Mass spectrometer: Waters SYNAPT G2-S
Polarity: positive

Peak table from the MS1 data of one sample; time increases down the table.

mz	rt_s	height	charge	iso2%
384.250	456	4.5e2	-	-
687.174	456	4.2e2	-	-
1056.250	457	5.0e2	-	-
411.095	457	6.7e2	-	-
152.115	457	4.3e2	-	-
982.241	457	4.0e2	-	-
873.218	457	4.0e2	-	-
981.232	458	5.7e2	-	-
427.062	458	5.6e2	-	-
150.023	458	4.5e2	-	-
536.142	458	6.1e2	-	-
117.999	458	4.3e2	-	-
295.124	458	4.2e2	-	-
761.183	459	6.9e2	1	-
908.230	459	4.6e2	-	-
259.252	460	3.7e2	-	-
611.155	460	5.8e2	-	-
367.220	460	5.4e2	-	-
429.104	461	6.8e2	-	-
427.059	461	5.6e2	-	-
132.016	461	5.3e2	-	-
334.323	461	4.7e2	-	-
313.029	461	4.6e2	-	-
205.084	461	5.2e2	-	-
284.321	461	3.8e2	-	-
190.199	461	4.8e2	-	-
364.177	462	5.7e2	-	-
908.215	462	6.8e2	-	-
219.007	462	6.5e2	-	-
980.239	462	4.2e2	-	-
242.277	462	3.7e2	-	-
907.205	462	5.4e2	-	-
237.057	466	6.9e2	-	-
336.994	466	5.6e2	-	-
427.063	466	6.9e2	-	-
217.044	466	4.6e2	-	-
136.012	466	4.1e2	-	-
305.289	466	3.9e2	-	-
686.176	467	5.6e2	-	-
233.077	467	4.6e2	-	-
947.242	467	4.6e2	-	-
263.050	467	4.4e2	-	-
527.043	467	4.1e2	-	-
908.225	467	4.1e2	1	-
411.096	467	5.1e2	-	-
367.223	467	5.8e2	-	-
252.029	467	4.3e2	-	-
238.018	467	4.2e2	-	-
173.059	467	5.5e2	-	-
409.050	467	3.8e2	-	-
515.516	468	4.2e2	-	-
152.115	468	4.9e2	-	-
429.106	468	4.0e2	-	-
611.158	468	6.5e2	-	-
324.186	468	5.4e2	-	-
132.014	468	5.2e2	-	-
418.049	468	4.1e2	-	-
459.457	468	3.7e2	-	-
835.198	469	5.8e2	-	-
212.133	469	4.5e2	-	-
178.055	469	4.0e2	-	-
907.214	469	6.7e2	-	-
101.004	469	5.6e2	-	-
117.999	469	4.6e2	-	-
313.027	469	5.4e2	-	-
907.228	471	5.2e2	-	-
511.070	471	4.1e2	-	-
338.164	471	3.7e2	-	-
908.221	471	5.4e2	-	-
527.043	471	4.3e2	-	-
447.114	471	4.4e2	-	-
250.070	471	6.8e2	-	-
79.054	472	4.9e2	-	-
182.186	472	4.9e2	-	-
311.036	472	4.2e2	-	-
295.126	472	4.2e2	-	-
302.292	472	4.1e2	-	-
280.112	472	4.0e2	-	-
279.129	472	5.9e2	-	-
253.022	472	4.7e2	-	-
427.057	472	4.5e2	-	-
136.011	472	4.5e2	-	-
341.208	473	4.2e2	-	-
906.211	473	7.7e2	-	-
161.049	473	4.5e2	-	-
194.972	474	4.8e2	-	-
411.092	474	5.8e2	-	-
298.169	474	4.7e2	-	-
873.231	474	4.3e2	-	-
147.044	475	6.0e2	-	-
237.056	475	4.8e2	-	-
947.243	475	4.5e2	-	-
255.027	475	4.0e2	-	-
515.518	475	3.8e2	-	-
137.004	476	5.2e2	-	-
150.023	476	4.3e2	-	-
761.184	479	5.6e2	-	-
251.016	479	4.5e2	-	-
435.058	479	4.3e2	-	-
610.164	479	6.0e2	-	-
455.099	479	5.4e2	-	-
161.059	479	4.0e2	-	-
687.167	479	4.9e2	-	-
178.055	480	3.7e2	-	-
259.253	480	5.9e2	-	-
284.321	480	5.1e2	-	-
486.486	481	6.9e2	-	-
834.210	481	4.0e2	-	-
907.216	481	7.9e2	-	-
305.292	481	6.0e2	-	-
237.059	481	4.4e2	-	-
219.080	481	5.6e2	-	-
253.025	481	4.6e2	-	-
214.247	482	3.8e2	-	-
908.225	482	7.5e2	-	-
981.228	482	6.0e2	-	-
350.103	482	5.4e2	-	-
238.103	482	3.8e2	-	-
367.223	482	4.2e2	-	-
238.016	482	3.7e2	-	-
611.155	482	6.0e2	-	-
610.155	482	6.3e2	-	-
445.074	482	5.1e2	-	-
252.029	482	4.2e2	-	-
136.009	483	6.0e2	-	-
981.234	483	5.0e2	-	-
62.990	483	4.6e2	-	-
131.050	483	4.2e2	-	-
279.128	485	6.9e2	-	-
147.044	485	5.3e2	-	-
107.015	485	7.6e2	-	-
367.222	485	5.4e2	-	-
313.027	485	4.7e2	-	-
298.169	485	5.8e2	-	-
134.025	485	5.4e2	-	-
364.178	485	5.1e2	-	-
471.073	485	4.0e2	-	-
982.226	487	5.4e2	-	-
163.039	487	6.9e2	-	-
949.237	487	3.8e2	-	-
347.167	487	7.4e2	-	-
302.292	487	4.9e2	-	-
907.220	488	7.0e2	-	-
427.056	488	4.9e2	-	-
87.091	488	4.8e2	-	-
212.089	488	7.1e2	-	-
759.198	488	4.7e2	-	-
147.157	488	4.6e2	-	-
113.106	488	7.4e2	-	-
178.056	488	4.3e2	-	-
265.193	489	5.0e2	-	-
511.064	489	6.4e2	-	-
276.278	489	4.9e2	-	-
251.016	489	4.7e2	-	-
982.236	489	4.3e2	1	-
949.237	489	4.3e2	-	-
230.098	489	4.0e2	-	-
980.232	490	6.2e2	-	-
445.078	490	5.1e2	-	-
547.138	490	4.6e2	-	-
252.026	490	4.1e2	-	-
302.290	490	4.0e2	-	-
255.029	490	3.9e2	-	-
150.025	492	4.8e2	-	-
384.250	492	3.9e2	-	-
338.161	492	4.1e2	-	-
324.183	493	8.3e2	-	-
684.179	493	7.8e2	-	-
835.195	493	3.9e2	-	-
212.134	493	5.2e2	-	-
161.049	494	4.5e2	-	-
758.175	494	5.2e2	-	-
139.999	494	5.0e2	-	-
217.045	495	4.3e2	-	-
361.086	495	3.9e2	-	-
259.252	495	5.9e2	-	-
252.108	495	5.1e2	-	-
305.295	497	4.7e2	-	-
205.084	497	5.6e2	-	-
341.207	497	4.5e2	-	-
219.081	497	4.7e2	-	-
240.261	497	4.2e2	-	-
908.213	497	5.8e2	1	-
79.054	497	5.7e2	-	-
313.028	498	6.1e2	-	-
427.057	498	5.1e2	-	-
611.159	498	5.6e2	1	-
835.204	498	4.6e2	1	-
238.015	498	4.0e2	-	-
445.072	498	4.1e2	-	-
980.223	498	4.0e2	-	-
298.170	498	7.7e2	-	-
163.039	498	7.2e2	-	-
907.215	498	6.4e2	-	-
760.195	498	6.1e2	-	-
221.076	498	5.8e2	-	-
136.011	498	5.0e2	-	-
1021.259	499	3.8e2	-	-
981.233	499	4.6e2	-	-
409.050	500	3.8e2	-	-
